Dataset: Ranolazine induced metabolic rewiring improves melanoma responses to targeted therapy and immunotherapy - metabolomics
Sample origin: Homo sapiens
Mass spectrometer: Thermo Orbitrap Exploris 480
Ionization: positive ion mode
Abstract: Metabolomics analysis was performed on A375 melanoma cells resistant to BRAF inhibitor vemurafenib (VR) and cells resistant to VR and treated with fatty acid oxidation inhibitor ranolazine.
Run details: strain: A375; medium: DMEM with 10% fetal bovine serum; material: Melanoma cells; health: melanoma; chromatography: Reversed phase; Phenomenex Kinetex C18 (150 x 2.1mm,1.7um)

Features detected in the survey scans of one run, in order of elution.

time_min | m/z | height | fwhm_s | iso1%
2.81 | 425.287 | 5.8e4 | 1 | -
2.82 | 227.410 | 1.3e5 | 7 | -
2.82 | 333.300 | 1.4e5 | 4 | -
2.82 | 90.008 | 8.7e4 | 4 | -
2.82 | 533.280 | 7.6e4 | 3 | 51
2.82 | 614.484 | 6.8e4 | 6 | -
2.82 | 396.359 | 4.8e4 | 3 | -
2.83 | 111.020 | 9.4e5 | 3 | -
2.83 | 350.327 | 5.9e5 | 4 | 22
2.83 | 146.980 | 5.4e5 | 6 | -
2.83 | 100.063 | 1.7e5 | 2 | -
2.83 | 90.977 | 1.2e5 | 16 | -
2.83 | 356.285 | 8.6e4 | 4 | -
2.83 | 785.085 | 5.5e4 | 7 | -
2.83 | 226.951 | 4.6e4 | 13 | -
2.84 | 141.066 | 4.7e4 | 11 | -
2.84 | 355.282 | 3.8e5 | 4 | -
2.84 | 70.065 | 2.3e5 | 1 | -
2.84 | 101.035 | 2.0e5 | 2 | -
2.84 | 125.090 | 1.9e5 | 2 | -
2.84 | 151.098 | 1.4e5 | 3 | -
2.84 | 131.082 | 1.3e5 | 1 | -
2.84 | 100.039 | 1.2e5 | 2 | -
2.84 | 96.056 | 1.2e5 | 2 | -
2.84 | 129.066 | 1.0e5 | 1 | -
2.84 | 76.039 | 9.3e4 | 3 | -
2.84 | 120.056 | 9.2e4 | 2 | -
2.84 | 101.107 | 8.7e4 | 3 | -
2.84 | 103.087 | 7.8e4 | 1 | -
2.84 | 142.098 | 6.2e4 | 3 | -
2.84 | 84.044 | 4.4e4 | 2 | -
2.84 | 450.379 | 4.4e5 | 2 | 27
2.84 | 248.170 | 4.6e4 | 20 | -
2.85 | 554.176 | 8.8e4 | 1 | 44
2.86 | 647.392 | 2.2e5 | 1 | 34
2.86 | 140.068 | 1.8e5 | 2 | -
2.86 | 455.335 | 7.2e4 | 2 | -
2.86 | 742.537 | 6.6e4 | 14 | -
2.86 | 451.340 | 6.2e4 | 1 | -
2.86 | 858.599 | 4.7e4 | 24 | 48
2.86 | 254.645 | 3.0e5 | 6 | -
2.86 | 572.895 | 1.0e5 | 8 | 31
2.86 | 558.879 | 5.5e4 | 2 | -
2.87 | 256.643 | 4.4e4 | 5 | -
2.87 | 358.746 | 5.8e5 | 4 | 23
2.87 | 255.645 | 1.0e5 | 7 | -
2.87 | 357.246 | 9.5e4 | 4 | -
2.88 | 738.033 | 1.0e5 | 6 | -
2.88 | 688.521 | 9.5e4 | 2 | 47
2.88 | 767.578 | 9.2e4 | 4 | -
2.88 | 793.558 | 5.4e4 | 4 | -
2.88 | 240.240 | 4.8e4 | 2 | -
2.88 | 235.132 | 1.3e5 | 4 | 27
2.88 | 213.619 | 6.8e4 | 5 | -
2.88 | 348.311 | 7.1e4 | 2 | -
2.88 | 760.540 | 4.8e4 | 3 | -
2.89 | 523.382 | 5.1e5 | 4 | 69
2.89 | 781.556 | 4.8e5 | 12 | -
2.89 | 768.552 | 4.6e5 | 6 | 46
2.89 | 755.540 | 4.1e5 | 13 | -
2.89 | 683.544 | 4.1e5 | 2 | 37
2.89 | 378.757 | 3.5e5 | 4 | 43
2.89 | 84.510 | 3.3e5 | 5 | -
2.89 | 188.000 | 2.8e5 | 6 | -
2.89 | 728.521 | 2.7e5 | 13 | 38
2.89 | 239.237 | 2.7e5 | 4 | -
2.89 | 807.572 | 2.5e5 | 9 | -
2.89 | 794.568 | 2.3e5 | 7 | -
2.89 | 795.573 | 2.2e5 | 3 | -
2.89 | 783.068 | 1.9e5 | 2 | -
2.89 | 763.594 | 1.6e5 | 4 | 12
2.89 | 725.557 | 1.6e5 | 4 | -
2.89 | 782.061 | 1.4e5 | 2 | -
2.89 | 769.053 | 1.3e5 | 2 | 37
2.89 | 768.590 | 1.3e5 | 2 | -
2.89 | 86.952 | 1.2e5 | 13 | -
2.89 | 721.558 | 1.0e5 | 4 | -
2.89 | 796.076 | 9.6e4 | 3 | -
2.89 | 795.068 | 9.5e4 | 2 | -
2.89 | 255.147 | 9.5e4 | 5 | -
2.89 | 719.578 | 9.0e4 | 3 | -
2.89 | 744.588 | 8.8e4 | 4 | 53
2.89 | 573.396 | 8.6e4 | 8 | -
2.89 | 790.576 | 8.0e4 | 2 | -
2.89 | 805.556 | 8.0e4 | 14 | -
2.89 | 793.594 | 7.6e4 | 4 | -
2.89 | 736.577 | 7.5e4 | 4 | -
2.89 | 767.542 | 6.9e4 | 5 | 58
2.89 | 818.606 | 6.7e4 | 3 | 43
2.89 | 751.041 | 6.5e4 | 5 | 39
2.89 | 233.134 | 6.4e4 | 7 | -
2.89 | 87.512 | 6.2e4 | 4 | -
2.89 | 794.061 | 6.0e4 | 1 | -
2.89 | 689.023 | 6.0e4 | 3 | -
2.89 | 716.559 | 5.9e4 | 8 | 56
2.89 | 236.130 | 5.9e4 | 7 | -
2.89 | 807.069 | 5.8e4 | 2 | 70
2.89 | 761.543 | 5.7e4 | 2 | -
2.89 | 81.507 | 5.2e4 | 4 | -
2.89 | 780.589 | 5.1e4 | 4 | -
2.89 | 84.398 | 5.0e4 | 5 | -
2.89 | 756.045 | 4.9e4 | 3 | -
2.89 | 359.747 | 4.7e4 | 3 | -
2.89 | 87.064 | 4.7e4 | 12 | -
2.89 | 820.077 | 4.6e4 | 1 | 108
2.89 | 789.069 | 4.6e4 | 2 | -
2.89 | 781.054 | 4.6e4 | 2 | -
2.89 | 83.838 | 4.3e4 | 13 | -
2.89 | 731.543 | 4.2e4 | 4 | -
2.89 | 729.591 | 4.2e4 | 5 | -
2.89 | 87.092 | 3.6e5 | 1 | -
2.89 | 134.071 | 4.6e4 | 1 | -
2.89 | 425.338 | 4.3e4 | 2 | -
2.90 | 738.535 | 9.8e4 | 5 | 67
2.90 | 724.018 | 4.7e4 | 4 | -
2.90 | 357.747 | 4.5e4 | 5 | -
2.90 | 751.543 | 4.3e4 | 5 | -
2.91 | 234.634 | 2.3e5 | 9 | -
2.91 | 399.308 | 1.1e5 | 4 | -
2.91 | 571.886 | 5.0e4 | 5 | -
2.91 | 586.404 | 4.4e4 | 9 | -
2.91 | 355.282 | 7.2e4 | 3 | -
2.91 | 376.176 | 7.1e4 | 11 | 35
2.91 | 350.327 | 4.7e4 | 5 | -
2.91 | 482.405 | 4.4e4 | 3 | -
2.92 | 423.308 | 4.9e4 | 2 | -
2.92 | 113.107 | 1.2e5 | 2 | -
2.92 | 100.039 | 1.2e5 | 1 | -
2.92 | 438.379 | 8.0e4 | 3 | -
2.92 | 121.064 | 7.4e4 | 2 | -
2.93 | 96.056 | 1.2e5 | 1 | -
2.93 | 100.063 | 1.1e5 | 1 | -
2.93 | 138.066 | 9.9e4 | 1 | -
2.93 | 394.353 | 8.5e4 | 4 | 31
2.93 | 72.044 | 8.5e4 | 1 | -
2.93 | 585.902 | 6.1e4 | 9 | -
2.95 | 126.103 | 4.9e5 | 2 | -
2.95 | 97.076 | 4.1e5 | 4 | -
2.95 | 112.087 | 3.5e5 | 2 | -
2.95 | 153.113 | 3.1e5 | 3 | -
2.95 | 151.098 | 1.7e5 | 3 | -
2.95 | 167.129 | 1.6e5 | 3 | -
2.95 | 155.129 | 1.4e5 | 4 | -
2.95 | 169.145 | 1.3e5 | 3 | -
2.95 | 152.118 | 1.1e5 | 3 | -
2.95 | 140.118 | 9.9e4 | 4 | -
2.95 | 109.076 | 9.9e4 | 4 | -
2.95 | 135.079 | 9.4e4 | 9 | -
2.95 | 181.145 | 9.0e4 | 3 | -
2.95 | 114.103 | 8.8e4 | 4 | -
2.95 | 125.107 | 7.0e4 | 2 | -
2.96 | 111.092 | 4.0e5 | 3 | -
2.96 | 70.065 | 1.2e5 | 4 | -
2.96 | 381.131 | 1.0e5 | 10 | -
2.96 | 178.109 | 6.4e4 | 7 | -
2.96 | 130.134 | 4.3e4 | 4 | -
2.96 | 111.020 | 4.7e5 | 4 | -
2.96 | 117.066 | 5.7e4 | 3 | -
2.96 | 99.512 | 4.8e4 | 5 | -
2.97 | 87.092 | 7.0e5 | 4 | -
2.97 | 122.071 | 2.4e5 | 6 | -
2.97 | 98.071 | 2.3e5 | 4 | -
2.97 | 84.081 | 1.7e5 | 7 | -
2.97 | 138.103 | 1.5e5 | 4 | -
2.97 | 72.081 | 8.7e4 | 4 | -
2.97 | 284.331 | 2.2e5 | 12 | -
2.97 | 96.068 | 1.6e5 | 9 | -
2.97 | 76.039 | 8.7e4 | 4 | -
2.97 | 175.098 | 7.0e4 | 1 | -
2.97 | 103.087 | 5.3e4 | 4 | -
2.97 | 740.521 | 5.1e4 | 24 | -
2.98 | 425.215 | 8.6e5 | 10 | -
2.98 | 452.395 | 1.8e5 | 4 | 23
2.98 | 457.350 | 1.4e5 | 4 | 26
2.98 | 766.537 | 8.6e4 | 7 | -
2.98 | 788.557 | 4.8e4 | 10 | 43
2.98 | 408.368 | 2.1e5 | 5 | 30
2.98 | 391.342 | 4.6e4 | 4 | -
2.99 | 413.324 | 1.7e5 | 4 | -
3.00 | 672.526 | 5.4e4 | 2 | -
3.01 | 369.298 | 1.6e5 | 4 | -
3.01 | 573.396 | 7.7e4 | 2 | -
3.01 | 814.573 | 5.0e4 | 5 | 47
3.02 | 754.536 | 9.4e5 | 13 | -
3.02 | 140.082 | 8.0e5 | 3 | -
3.02 | 780.552 | 7.9e5 | 14 | -
3.02 | 426.218 | 1.8e5 | 10 | -
3.02 | 830.568 | 1.8e5 | 7 | 50
3.02 | 364.342 | 1.8e5 | 5 | -
3.02 | 100.063 | 1.3e5 | 2 | -
3.02 | 804.552 | 1.2e5 | 14 | -
3.02 | 125.071 | 1.2e5 | 7 | -
3.02 | 628.500 | 9.4e4 | 1 | 35
3.02 | 175.098 | 8.9e4 | 2 | -
3.02 | 100.039 | 8.6e4 | 4 | -
3.02 | 798.542 | 7.8e4 | 7 | -
3.02 | 778.537 | 7.0e4 | 2 | -
3.02 | 740.557 | 6.8e4 | 12 | -
3.02 | 816.589 | 6.3e4 | 11 | -
3.02 | 414.327 | 5.8e4 | 4 | -
3.02 | 285.335 | 5.2e4 | 12 | -
3.02 | 141.066 | 5.0e4 | 5 | -
3.02 | 128.118 | 4.7e5 | 3 | -
3.02 | 110.071 | 4.0e5 | 3 | 6
3.02 | 95.061 | 2.8e5 | 6 | -
3.02 | 68.049 | 7.7e4 | 3 | -
3.03 | 584.474 | 1.0e5 | 2 | 39
3.03 | 383.204 | 6.0e4 | 3 | -
3.03 | 589.429 | 4.6e4 | 2 | -
3.03 | 100.112 | 1.6e5 | 25 | -
3.04 | 540.447 | 1.0e5 | 2 | 38
3.04 | 376.319 | 6.2e4 | 2 | -
3.05 | 408.309 | 1.6e5 | 2 | 26
3.05 | 228.196 | 8.2e4 | 2 | -
3.05 | 157.050 | 4.6e4 | 17 | -
3.05 | 299.110 | 4.9e5 | 24 | -
3.05 | 226.180 | 1.6e5 | 2 | -
3.05 | 193.145 | 4.8e4 | 2 | -
3.05 | 209.154 | 4.4e4 | 2 | -
3.06 | 184.986 | 1.9e5 | 24 | -
3.06 | 496.421 | 1.7e5 | 2 | 21
3.06 | 283.282 | 1.4e5 | 4 | -
3.06 | 110.522 | 1.3e5 | 3 | -
3.06 | 330.163 | 5.7e4 | 4 | -
3.06 | 501.376 | 5.5e4 | 2 | -
3.06 | 188.093 | 4.7e4 | 2 | -
3.06 | 144.982 | 8.3e5 | 14 | -
3.06 | 111.020 | 4.5e5 | 11 | -
3.06 | 98.512 | 3.8e5 | 11 | -
3.06 | 146.980 | 3.8e5 | 11 | -
3.06 | 74.096 | 2.6e5 | 18 | -
3.06 | 343.286 | 9.0e4 | 13 | -
3.06 | 186.981 | 8.9e4 | 14 | -
3.06 | 430.389 | 6.8e4 | 9 | -
3.06 | 88.112 | 6.0e4 | 18 | -
3.06 | 109.522 | 4.9e4 | 3 | -
3.06 | 90.008 | 4.6e4 | 4 | -
3.08 | 171.149 | 1.6e5 | 24 | -
3.08 | 227.410 | 7.8e4 | 2 | -
3.08 | 229.141 | 4.6e4 | 11 | -
3.08 | 87.092 | 7.0e5 | 2 | -
3.08 | 128.118 | 5.7e5 | 1 | 7
3.08 | 110.071 | 4.8e5 | 1 | -
3.08 | 69.045 | 2.0e5 | 18 | -
3.08 | 101.035 | 1.8e5 | 1 | -
3.08 | 151.098 | 1.6e5 | 5 | -
3.08 | 125.071 | 1.2e5 | 2 | -
3.08 | 115.050 | 8.1e4 | 1 | -
3.08 | 121.064 | 7.3e4 | 8 | -
3.09 | 277.128 | 2.2e5 | 24 | -
3.09 | 247.167 | 2.2e5 | 25 | -
3.09 | 155.129 | 1.5e5 | 4 | -
3.09 | 114.103 | 1.0e5 | 1 | -
3.09 | 154.134 | 1.0e5 | 2 | -
3.09 | 181.145 | 8.7e4 | 2 | -
3.09 | 90.977 | 8.5e4 | 17 | -
3.09 | 241.140 | 6.0e4 | 2 | -
3.09 | 220.156 | 4.5e4 | 8 | -
3.09 | 455.334 | 1.1e5 | 2 | -
3.09 | 450.379 | 6.9e4 | 4 | 33
3.11 | 228.196 | 4.1e5 | 2 | 14
3.11 | 174.128 | 2.4e5 | 24 | -
3.11 | 226.180 | 2.1e5 | 2 | 17
3.11 | 408.309 | 8.4e4 | 2 | -
3.11 | 209.154 | 7.2e4 | 2 | -
3.11 | 244.191 | 2.1e5 | 2 | 11
3.11 | 771.070 | 4.3e4 | 15 | -
3.11 | 208.170 | 4.3e4 | 2 | -
3.12 | 110.071 | 5.4e5 | 2 | -
3.12 | 101.071 | 3.8e5 | 2 | -
3.12 | 668.452 | 3.5e5 | 4 | -
3.12 | 131.082 | 1.8e5 | 1 | -
3.12 | 100.063 | 1.7e5 | 2 | -
3.12 | 158.096 | 1.5e5 | 22 | -
3.12 | 110.522 | 1.3e5 | 5 | -
3.12 | 227.408 | 9.4e4 | 4 | -
3.12 | 755.484 | 8.8e4 | 3 | -
3.12 | 649.399 | 7.2e4 | 4 | -
3.12 | 195.123 | 6.6e4 | 21 | -
3.12 | 709.479 | 5.8e4 | 4 | -
3.12 | 203.091 | 5.5e4 | 10 | -
3.12 | 139.098 | 4.8e4 | 2 | -
3.12 | 145.986 | 4.4e4 | 19 | -
3.12 | 625.410 | 1.2e5 | 4 | -
3.12 | 71.494 | 5.7e4 | 4 | -
3.12 | 78.273 | 4.5e4 | 4 | -
3.13 | 663.366 | 2.3e5 | 4 | 42
3.13 | 71.382 | 1.4e5 | 4 | -
3.13 | 163.098 | 6.4e5 | 1 | -
3.13 | 126.103 | 6.2e5 | 1 | -
3.13 | 111.092 | 6.0e5 | 1 | 6
3.13 | 97.076 | 5.4e5 | 2 | -
3.13 | 112.087 | 3.9e5 | 1 | -
3.13 | 153.113 | 3.4e5 | 4 | -
3.13 | 122.071 | 3.4e5 | 1 | -
3.13 | 113.107 | 2.7e5 | 2 | -
3.13 | 138.103 | 2.4e5 | 2 | -
3.13 | 96.068 | 2.4e5 | 2 | -
3.13 | 161.082 | 2.3e5 | 1 | -
3.13 | 136.087 | 2.1e5 | 2 | -
3.13 | 669.456 | 1.8e5 | 4 | -
3.13 | 140.118 | 1.6e5 | 2 | -
3.13 | 175.098 | 1.5e5 | 1 | -
3.13 | 125.107 | 1.4e5 | 1 | -
3.13 | 169.145 | 1.3e5 | 1 | -
3.13 | 148.087 | 1.2e5 | 1 | -
3.13 | 160.074 | 1.2e5 | 1 | -
3.13 | 135.079 | 1.1e5 | 2 | -
3.13 | 101.107 | 1.0e5 | 2 | -
3.13 | 150.103 | 9.3e4 | 2 | -
3.13 | 670.469 | 7.4e4 | 4 | 55
3.13 | 188.093 | 7.3e4 | 2 | -
3.13 | 166.134 | 6.3e4 | 2 | -
3.13 | 162.090 | 6.1e4 | 2 | -
3.13 | 142.134 | 6.1e4 | 2 | -
3.13 | 711.495 | 5.4e4 | 5 | 56
3.13 | 407.756 | 5.0e4 | 11 | -
3.13 | 139.123 | 4.9e4 | 2 | -
3.13 | 177.077 | 4.7e4 | 2 | -
3.13 | 134.071 | 4.2e4 | 4 | -
3.14 | 140.082 | 9.2e5 | 2 | -
3.14 | 123.079 | 7.7e5 | 2 | -
3.14 | 647.392 | 7.6e5 | 4 | 41
3.14 | 95.060 | 4.0e5 | 1 | -
3.14 | 114.074 | 1.6e5 | 2 | -
3.14 | 107.061 | 1.4e5 | 1 | -
3.14 | 152.118 | 1.2e5 | 1 | -
3.14 | 96.056 | 1.1e5 | 4 | -
3.14 | 100.039 | 1.1e5 | 2 | -
3.14 | 72.044 | 9.9e4 | 4 | -
3.14 | 121.064 | 9.4e4 | 2 | -
3.14 | 108.068 | 8.3e4 | 2 | -
3.14 | 149.095 | 7.0e4 | 2 | -
3.14 | 682.468 | 5.4e4 | 4 | -
3.14 | 683.464 | 5.0e4 | 4 | -
3.14 | 707.463 | 4.8e4 | 4 | -
3.15 | 522.437 | 2.1e5 | 2 | 34
3.15 | 626.413 | 6.4e4 | 4 | -
3.15 | 772.077 | 4.8e4 | 9 | -
3.16 | 199.180 | 6.4e4 | 18 | -
3.16 | 752.522 | 4.8e4 | 5 | -
3.16 | 482.275 | 4.6e4 | 12 | -
3.17 | 146.980 | 3.4e5 | 4 | -
3.17 | 144.982 | 6.8e5 | 8 | -
3.17 | 715.214 | 7.4e4 | 13 | -
3.18 | 111.020 | 2.8e5 | 1 | -
3.18 | 126.103 | 5.4e5 | 2 | -
3.18 | 97.076 | 4.8e5 | 2 | -
3.18 | 111.092 | 4.6e5 | 2 | -
3.18 | 112.087 | 3.4e5 | 2 | -
3.18 | 70.065 | 2.1e5 | 2 | -
3.18 | 72.081 | 1.2e5 | 2 | -
3.18 | 127.123 | 4.3e4 | 4 | -
3.19 | 328.321 | 4.9e4 | 2 | -
3.20 | 586.374 | 1.5e5 | 2 | 36
3.21 | 146.980 | 3.4e5 | 3 | -
3.21 | 248.148 | 1.4e5 | 2 | 29
3.21 | 591.330 | 8.9e4 | 2 | 47
3.21 | 140.068 | 5.6e4 | 3 | -
3.21 | 647.392 | 5.3e5 | 2 | 48
3.21 | 359.316 | 3.0e5 | 2 | 19
3.21 | 341.305 | 1.4e5 | 2 | 21
3.21 | 714.214 | 1.3e5 | 13 | -
3.21 | 716.211 | 5.7e4 | 12 | 57
3.22 | 268.661 | 4.8e4 | 2 | -
3.23 | 87.092 | 9.3e5 | 1 | -
3.23 | 128.118 | 7.8e5 | 1 | -
3.23 | 126.103 | 5.7e5 | 1 | -
3.23 | 153.113 | 3.7e5 | 1 | -
3.23 | 138.103 | 2.0e5 | 3 | -
3.23 | 136.087 | 1.9e5 | 4 | -
3.23 | 82.053 | 1.8e5 | 2 | -
3.23 | 129.066 | 1.3e5 | 1 | -
3.23 | 86.079 | 1.2e5 | 1 | -
3.23 | 125.107 | 1.2e5 | 1 | -
3.23 | 119.086 | 1.1e5 | 1 | -
3.23 | 101.107 | 9.3e4 | 2 | -
3.23 | 192.124 | 8.9e4 | 4 | -
3.25 | 163.098 | 8.4e5 | 2 | -
3.25 | 120.056 | 1.1e5 | 2 | -
3.25 | 149.095 | 9.8e4 | 2 | -
3.25 | 217.105 | 7.4e4 | 23 | -
3.25 | 208.156 | 6.6e4 | 5 | -
3.25 | 125.084 | 4.4e4 | 3 | -
3.25 | 178.085 | 4.4e4 | 2 | -
3.26 | 146.980 | 3.6e5 | 4 | -
3.26 | 111.020 | 2.6e5 | 7 | -
3.26 | 112.112 | 2.1e5 | 18 | -
3.26 | 102.128 | 1.4e5 | 24 | -
3.26 | 110.522 | 6.2e4 | 5 | -
3.26 | 257.267 | 4.5e4 | 4 | -
3.26 | 282.279 | 6.0e5 | 1 | 19
3.26 | 179.093 | 4.4e5 | 3 | -
3.26 | 165.113 | 2.6e5 | 4 | -
3.26 | 166.097 | 2.3e5 | 4 | 10
3.26 | 176.106 | 2.3e5 | 4 | -
3.26 | 161.082 | 2.1e5 | 2 | -
3.26 | 202.109 | 1.9e5 | 3 | -
3.26 | 152.118 | 1.6e5 | 2 | -
3.26 | 177.113 | 1.4e5 | 4 | -
